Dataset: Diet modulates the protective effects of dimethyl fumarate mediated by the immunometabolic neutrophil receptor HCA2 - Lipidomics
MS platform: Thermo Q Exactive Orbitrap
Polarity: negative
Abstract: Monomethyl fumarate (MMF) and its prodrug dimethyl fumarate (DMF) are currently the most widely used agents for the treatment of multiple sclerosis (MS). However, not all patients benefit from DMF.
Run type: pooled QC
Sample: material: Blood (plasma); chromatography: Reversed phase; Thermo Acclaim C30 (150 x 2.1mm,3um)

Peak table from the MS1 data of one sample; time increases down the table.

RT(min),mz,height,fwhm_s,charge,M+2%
14.17,1089.603,7.2e4,23,1,-
14.17,1186.567,5.8e4,20,1,-
14.17,880.573,5.5e4,14,1,-
14.17,1254.553,5.3e4,16,1,-
14.17,1210.504,5.3e4,12,1,-
14.17,735.505,5.0e4,91,-,-
14.17,1322.541,3.8e4,22,-,-
14.17,1225.578,3.7e4,22,1,-
14.22,884.644,4.9e5,20,1,26
14.22,870.568,3.0e5,12,1,-
14.22,938.557,1.6e5,12,1,21
14.22,786.606,1.0e5,20,1,-
14.22,869.684,9.2e4,18,1,-
14.22,952.632,8.9e4,18,-,-
14.22,1118.579,8.1e4,19,1,-
14.22,1193.796,5.6e4,14,1,34
14.22,1020.620,4.8e4,18,-,-
14.25,906.589,2.3e5,15,1,18
14.25,908.646,1.3e5,20,1,-
14.25,974.577,1.1e5,15,1,26
14.25,1042.565,9.5e4,15,1,-
14.25,1110.553,6.2e4,15,1,-
14.25,1178.541,5.5e4,15,1,-
14.25,1028.625,4.2e4,19,1,-
14.29,840.662,4.1e5,15,1,16
14.29,892.649,3.6e5,21,1,-
14.29,910.659,2.7e5,19,-,-
14.29,794.656,1.9e5,15,1,17
14.29,830.634,6.9e4,10,-,-
14.29,960.637,6.3e4,19,1,20
14.29,978.648,5.2e4,24,-,-
14.32,1008.664,4.6e4,11,1,-
14.35,826.682,5.3e5,13,1,17
14.35,1225.821,1.1e5,13,1,31
14.35,716.527,5.4e4,13,1,-
14.37,940.676,1.7e5,11,1,19
14.37,889.678,1.1e5,11,1,-
14.37,864.660,7.9e4,15,1,-
14.37,1179.817,6.6e4,13,1,-
14.37,934.621,5.4e4,15,1,-
14.39,848.583,2.2e5,12,1,-
14.39,792.864,1.2e5,21,-,-
14.39,534.928,1.2e5,25,-,-
14.39,670.904,1.1e5,18,-,-
14.39,984.560,1.1e5,9,1,-
14.39,311.203,1.0e5,14,1,-
14.39,316.949,9.1e4,19,-,-
14.39,1052.547,8.4e4,9,1,-
14.39,806.880,8.0e4,17,-,-
14.39,378.155,7.9e4,17,1,-
14.39,860.852,6.9e4,23,-,-
14.39,714.848,6.9e4,21,-,-
14.39,1120.534,6.8e4,9,1,-
14.39,782.835,6.0e4,14,-,-
14.39,841.617,5.7e4,20,-,-
14.39,529.498,5.6e4,8,-,-
14.39,828.580,4.7e4,29,1,-
14.39,1188.520,4.2e4,11,-,-
14.39,582.883,4.1e4,19,-,-
14.39,592.461,4.1e4,14,1,-
14.39,1324.492,3.6e4,7,-,-
14.39,850.823,3.6e4,21,-,-
14.43,588.900,4.0e5,17,1,-
14.43,689.411,4.0e5,10,1,-
14.43,866.632,3.4e5,18,1,-
14.43,520.912,3.2e5,23,1,-
14.43,679.382,2.8e5,10,1,35
14.43,656.889,2.5e5,19,1,-
14.43,724.876,1.9e5,18,1,-
14.43,602.916,1.8e5,17,1,-
14.43,692.384,1.7e5,10,1,26
14.43,663.372,1.5e5,10,1,-
14.43,452.924,1.4e5,17,-,-
14.43,916.572,1.2e5,12,1,-
14.43,673.400,1.2e5,10,-,-
14.43,738.892,9.9e4,19,-,-
14.43,598.856,9.3e4,32,-,-
14.43,666.843,8.5e4,18,-,-
14.43,682.357,8.4e4,8,-,-
14.43,315.042,8.2e4,30,-,-
14.43,646.860,8.0e4,15,-,-
14.43,578.872,7.7e4,27,-,-
14.43,702.547,7.2e4,15,1,-
14.43,384.937,6.8e4,19,-,-
14.43,734.831,6.0e4,29,-,-
14.43,565.441,5.8e4,12,1,-
14.43,510.883,5.7e4,42,-,-
14.43,742.579,5.4e4,12,1,-
14.43,530.867,5.2e4,21,-,-
14.43,680.859,4.9e4,27,-,-
14.43,928.841,4.8e4,21,-,-
14.43,466.940,4.5e4,27,-,-
14.43,326.904,4.3e4,19,-,-
14.43,732.595,4.1e4,19,1,-
14.43,874.867,3.9e4,23,-,-
14.43,632.927,3.7e4,12,-,-
14.43,896.641,3.7e4,10,-,-
14.47,792.617,2.7e5,19,1,15
14.47,734.446,2.3e5,10,1,-
14.47,720.394,2.1e5,9,1,-
14.47,710.365,1.6e5,10,1,36
14.47,394.892,1.2e5,13,-,-
14.47,724.417,7.9e4,10,1,-
14.47,821.326,7.9e4,9,-,-
14.47,472.835,6.9e4,9,-,-
14.47,408.908,5.8e4,13,-,-
14.47,612.871,5.6e4,20,-,-
14.47,680.623,5.3e4,10,1,-
14.47,486.851,4.4e4,17,-,-
14.50,766.543,4.6e5,12,1,14
14.50,984.711,4.4e5,12,1,25
14.50,814.645,3.1e5,15,1,-
14.50,754.579,2.2e5,15,1,-
14.50,979.640,2.1e5,19,1,18
14.50,768.639,1.9e5,15,1,17
14.50,836.643,1.7e5,12,1,41
14.50,1551.902,1.0e5,12,-,-
14.50,784.447,1.0e5,12,1,-
14.50,774.418,1.0e5,12,-,-
14.50,1251.589,7.0e4,17,1,-
14.50,889.718,6.8e4,10,-,-
14.50,1188.672,6.0e4,10,1,-
14.50,885.381,4.6e4,10,-,-
14.50,1256.658,4.0e4,10,-,-
14.50,1387.565,3.8e4,18,1,-
14.54,1483.913,5.4e5,12,1,15
14.54,800.666,5.3e5,12,1,16
14.54,911.653,3.7e5,20,1,17
14.54,783.641,2.4e5,19,1,-
14.54,914.660,1.5e5,12,1,-
14.54,1047.628,1.5e5,16,1,21
14.54,796.552,1.4e5,12,1,-
14.54,1115.615,1.4e5,17,1,19
14.54,862.601,1.3e5,15,1,-
14.54,1052.699,1.2e5,12,1,-
14.54,1183.603,9.4e4,17,1,26
14.54,1470.909,8.4e4,17,1,38
14.54,656.514,8.2e4,12,1,-
14.54,864.539,6.5e4,12,-,-
14.54,932.527,6.3e4,12,-,-
14.54,1508.926,6.1e4,15,1,61
14.54,1319.576,6.0e4,17,1,-
14.54,982.648,5.4e4,10,-,-
14.54,1120.686,5.1e4,10,1,-
14.54,822.567,4.8e4,16,-,-
14.54,1618.882,4.7e4,12,-,-
14.54,1000.516,4.6e4,18,-,-
14.54,1006.695,4.6e4,12,-,-
14.54,1074.680,3.9e4,10,-,-
14.59,814.600,5.2e5,15,1,-
14.59,872.583,4.2e5,12,1,15
14.59,940.572,2.0e5,12,1,15
14.59,1016.731,1.4e5,12,1,22
14.59,1076.546,1.1e5,12,1,-
14.59,882.588,1.1e5,12,1,-
14.59,1144.534,8.0e4,12,1,-
14.59,1212.521,6.4e4,12,-,-
14.59,886.618,4.8e4,12,1,-
14.59,950.576,4.6e4,12,-,-
14.59,1280.505,4.5e4,12,-,-
14.59,1084.718,4.4e4,9,-,-
14.59,1018.565,4.2e4,12,-,-
14.64,1008.559,1.6e5,12,1,16
14.64,682.530,7.3e4,9,-,-
14.64,970.725,6.7e4,9,1,-
14.64,962.651,5.2e4,12,1,-
14.64,655.511,4.4e4,9,-,-
14.67,911.395,5.6e4,10,-,-
14.70,818.631,4.0e5,27,1,-
14.70,894.662,3.0e5,25,1,15
14.70,914.554,2.3e5,10,-,-
14.70,800.433,1.3e5,10,-,-
14.70,810.462,9.8e4,15,-,-
14.76,846.565,4.9e5,12,1,-
14.76,1131.631,2.8e5,25,-,-
14.76,498.784,2.0e5,16,-,-
14.76,512.799,1.6e5,25,-,-
14.76,704.562,1.5e5,16,-,-
14.76,1343.542,1.4e5,20,1,-
14.76,872.640,1.4e5,19,-,-
14.76,842.629,1.3e5,16,-,-
14.76,352.853,1.1e5,16,-,-
14.76,500.784,8.9e4,16,-,-
14.76,1214.601,8.8e4,27,-,-
14.76,686.426,8.8e4,36,-,-
14.76,826.674,6.4e4,8,-,-
14.80,1071.592,5.3e5,17,1,24
14.80,874.666,3.9e5,17,1,-
14.80,1139.580,3.8e5,17,1,23
14.80,857.745,3.6e5,14,-,-
14.80,2687.974,3.3e5,11,1,-
14.80,957.601,3.3e5,11,1,-
14.80,901.703,2.9e5,17,1,-
14.80,1207.568,2.8e5,17,1,34
14.80,1025.589,2.7e5,29,1,-
14.80,824.664,2.5e5,13,-,-
14.80,2755.961,2.5e5,11,-,-
14.80,920.675,2.5e5,20,1,-
14.80,1051.610,2.3e5,20,-,-
14.80,857.787,2.2e5,14,-,-
14.80,1953.257,1.9e5,11,-,-
14.80,1093.579,1.6e5,33,-,-
14.80,987.632,1.5e5,20,-,-
14.80,1884.267,1.5e5,11,1,-
14.80,1781.090,1.5e5,11,-,-
14.80,438.098,1.5e5,15,-,-
14.80,1524.914,1.4e5,11,-,-
14.80,1933.270,1.4e5,14,-,-
14.80,802.563,1.3e5,106,-,-
14.80,1002.605,1.3e5,17,-,-
14.80,2022.244,1.2e5,11,-,-
14.80,936.631,1.2e5,22,1,-
14.80,1123.609,1.1e5,17,-,-
14.80,2020.240,1.1e5,11,-,-
14.80,2146.256,1.1e5,17,1,101
14.80,658.394,7.7e4,33,-,-
14.80,1157.673,7.6e4,17,-,-
14.84,939.679,5.9e5,17,1,18
14.84,666.513,5.8e5,168,-,-
14.84,1170.289,5.4e5,11,2,-
14.84,1611.122,5.3e5,11,2,-
14.84,2295.570,4.8e5,11,1,102
14.84,915.634,4.5e5,20,1,52
14.84,742.540,4.3e5,14,1,-
14.84,1645.618,4.2e5,11,-,-
14.84,1017.621,4.0e5,17,1,-
14.84,1238.777,3.8e5,11,2,-
14.84,2619.994,3.8e5,11,-,-
14.84,361.163,3.4e5,25,1,-
14.84,2364.558,3.1e5,14,-,-
14.84,2484.012,3.1e5,11,-,-
14.84,293.176,2.8e5,27,-,-
14.84,1679.612,2.8e5,11,-,-
14.84,1007.664,2.8e5,20,1,-
14.84,1713.601,2.6e5,11,-,-
14.84,2551.002,2.5e5,11,1,-
14.84,960.704,2.4e5,14,-,-
14.84,2622.002,2.2e5,17,-,-
14.84,1272.269,2.1e5,11,1,-
14.84,942.653,2.0e5,20,1,-
14.84,1055.622,1.6e5,17,1,-
14.84,2486.024,1.6e5,11,-,-
14.84,798.597,1.5e5,16,1,-
14.84,1818.287,1.4e5,11,-,-
14.84,1153.598,1.4e5,17,-,-
14.84,1823.314,1.1e5,11,-,-
14.84,1889.330,1.1e5,14,-,-
14.84,1728.311,1.0e5,11,1,105
14.84,1070.591,1.0e5,17,-,-
14.84,1105.856,8.8e4,11,-,-
14.84,909.646,7.7e4,14,-,-
14.84,668.519,7.3e4,155,-,-
14.89,840.658,4.9e5,14,1,-
14.89,1618.877,4.2e5,17,1,43
14.89,2010.282,3.2e5,17,1,81
14.89,983.621,2.7e5,20,1,45
14.89,1010.638,2.5e5,17,1,-
14.89,1075.654,2.4e5,20,1,-
14.89,794.650,2.4e5,11,-,-
14.89,2078.271,2.3e5,17,1,-
14.89,798.563,2.1e5,20,-,-
14.89,1143.640,2.0e5,23,1,-
14.89,1306.767,1.9e5,11,-,-
14.89,1686.865,1.9e5,11,1,-
14.89,1078.625,1.7e5,20,1,-
14.89,650.610,1.7e5,12,-,-
14.89,1211.630,1.6e5,23,1,-
14.89,1146.614,1.1e5,25,-,-
14.89,1374.752,1.1e5,11,-,-
14.89,1347.603,1.0e5,23,-,-
14.89,1279.617,9.8e4,23,1,-
14.89,1340.258,9.2e4,14,-,-
14.89,1797.296,9.2e4,11,1,-
14.89,1132.637,8.6e4,17,-,-
14.89,1282.585,7.8e4,20,-,-
14.89,714.458,6.4e4,27,-,-
14.94,664.590,4.9e5,12,1,-
14.94,1265.599,4.3e5,25,1,28
14.94,806.608,4.1e5,17,1,22
14.94,618.583,3.3e5,12,1,-
14.94,1333.586,2.5e5,25,1,-
14.94,1466.908,2.1e5,12,-,-
14.94,1119.595,1.9e5,23,-,-
14.94,800.618,1.9e5,30,1,-
14.94,1401.575,1.4e5,27,1,-
14.94,1275.552,1.3e5,25,1,-
14.94,1187.584,9.2e4,23,1,74
14.94,1255.570,7.5e4,22,-,-
14.94,344.998,5.5e4,27,-,-
14.99,928.628,3.4e5,27,1,16
14.99,774.603,2.0e5,15,1,-
14.99,864.613,1.6e5,21,-,-
14.99,1052.612,1.6e5,33,1,28
14.99,992.713,1.5e5,11,-,-
14.99,774.547,1.4e5,8,-,-
14.99,624.594,1.4e5,11,-,-
14.99,840.614,1.3e5,11,-,-
14.99,1648.306,8.0e4,11,-,-
14.99,1257.574,5.4e4,22,-,-
15.04,638.574,4.5e5,13,1,-
15.04,902.612,3.2e5,21,1,-
15.04,592.568,2.9e5,13,-,-
15.04,1279.825,2.5e5,10,-,-
15.04,1644.336,2.5e5,13,1,48
15.04,1780.311,1.9e5,10,1,-
15.04,996.615,1.7e5,27,1,-
15.04,1712.327,1.7e5,12,1,-
15.04,970.600,1.6e5,13,1,-
15.04,1848.298,1.4e5,12,-,-
15.04,1038.586,1.2e5,15,1,-
15.04,1916.285,1.2e5,12,1,73
15.04,2053.262,1.1e5,10,-,-
15.04,1850.306,1.1e5,10,-,-
15.04,1984.269,9.9e4,10,1,-
15.04,655.564,9.4e4,11,-,-
15.04,1783.289,6.5e4,12,1,-
15.08,977.590,2.4e5,16,1,22
15.08,821.633,1.9e5,14,1,51
15.08,1618.323,1.9e5,12,1,53
15.08,1754.295,1.8e5,9,1,51
15.08,822.565,1.7e5,12,1,-
15.08,1686.306,1.5e5,9,1,-
15.08,863.687,1.5e5,15,1,-
15.08,913.669,1.5e5,14,1,-
15.08,1891.270,1.3e5,9,-,-
15.08,1117.627,1.3e5,16,1,-
15.08,769.623,1.3e5,10,-,-
15.08,1049.642,1.2e5,16,1,-
15.08,1120.598,1.1e5,36,1,-
15.08,981.654,9.7e4,14,1,-
15.08,1822.283,9.5e4,9,1,-
15.08,1959.262,8.7e4,14,1,-
15.08,999.573,8.7e4,12,-,-
15.08,2027.249,7.7e4,13,-,-
15.08,991.606,7.3e4,12,-,-
15.08,1568.256,7.1e4,9,-,-
15.08,959.607,7.0e4,29,-,-
15.08,1365.531,5.4e4,18,-,-
15.08,1095.583,4.8e4,16,-,-
15.08,1097.593,4.8e4,9,-,-
15.08,1250.543,4.5e4,16,-,-
15.12,1171.598,5.1e5,17,1,18
15.12,830.674,4.8e5,12,-,-
15.12,876.681,2.8e5,17,1,-
15.12,916.568,2.8e5,12,1,-
15.12,1307.572,2.8e5,17,1,-
15.12,984.556,1.8e5,12,1,-
15.12,1052.543,1.5e5,12,1,-
15.12,1045.578,1.5e5,16,1,30
15.12,889.621,1.3e5,16,1,-
15.12,1161.567,1.2e5,35,1,44
15.12,1181.553,1.1e5,17,1,-
15.12,1120.530,1.0e5,12,-,-
15.12,944.667,8.2e4,19,-,-
15.12,1297.541,6.9e4,20,1,-
15.12,931.586,6.4e4,16,-,-
15.12,1317.527,5.9e4,16,-,-
15.12,1067.560,5.9e4,16,-,-
15.12,1029.605,5.8e4,13,-,-
15.12,336.859,5.3e4,18,-,-
15.12,805.583,5.3e4,22,-,-
15.12,1186.618,5.3e4,18,-,-
15.12,1256.503,4.6e4,13,-,-
15.12,1165.580,4.5e4,9,-,-
15.16,1239.584,3.8e5,17,1,19
15.16,1375.560,1.8e5,19,1,-
15.16,883.693,1.5e5,18,1,-
15.16,1113.565,1.5e5,17,1,-
15.16,1443.548,1.2e5,22,1,-
15.16,980.621,9.0e4,13,-,-
15.16,1253.601,8.6e4,19,1,-
15.16,1511.536,8.5e4,20,1,-
15.16,1321.589,8.5e4,13,1,-
15.16,726.627,8.0e4,15,-,-
15.16,1256.573,7.9e4,36,-,-
15.16,1389.574,6.8e4,19,-,-
15.16,2052.251,6.6e4,17,-,-
15.16,1457.562,5.7e4,21,-,-
15.16,875.685,4.8e4,13,-,-
15.16,1230.559,4.5e4,19,-,-
15.16,1233.568,3.8e4,13,-,-
15.16,824.469,3.7e4,49,-,-
15.16,1010.723,3.6e4,10,-,-
15.19,1102.852,4.2e5,10,1,26
15.19,868.690,3.0e5,11,1,-
15.19,680.577,2.8e5,10,1,34
15.19,707.596,2.7e5,11,1,-
15.19,936.615,1.9e5,7,1,66
15.19,912.633,1.6e5,15,1,28
15.19,1641.336,1.3e5,8,1,-
15.19,972.570,1.2e5,9,1,53
15.19,680.620,1.2e5,17,1,-
15.19,1777.309,1.1e5,6,1,-
15.19,970.572,9.4e4,9,-,-
15.19,1709.322,9.3e4,7,-,-
15.19,1044.572,9.1e4,10,-,-
15.19,1004.665,8.9e4,11,1,-
15.19,896.681,8.8e4,11,1,-
15.19,954.599,8.7e4,7,-,-
15.19,931.704,8.6e4,9,-,-
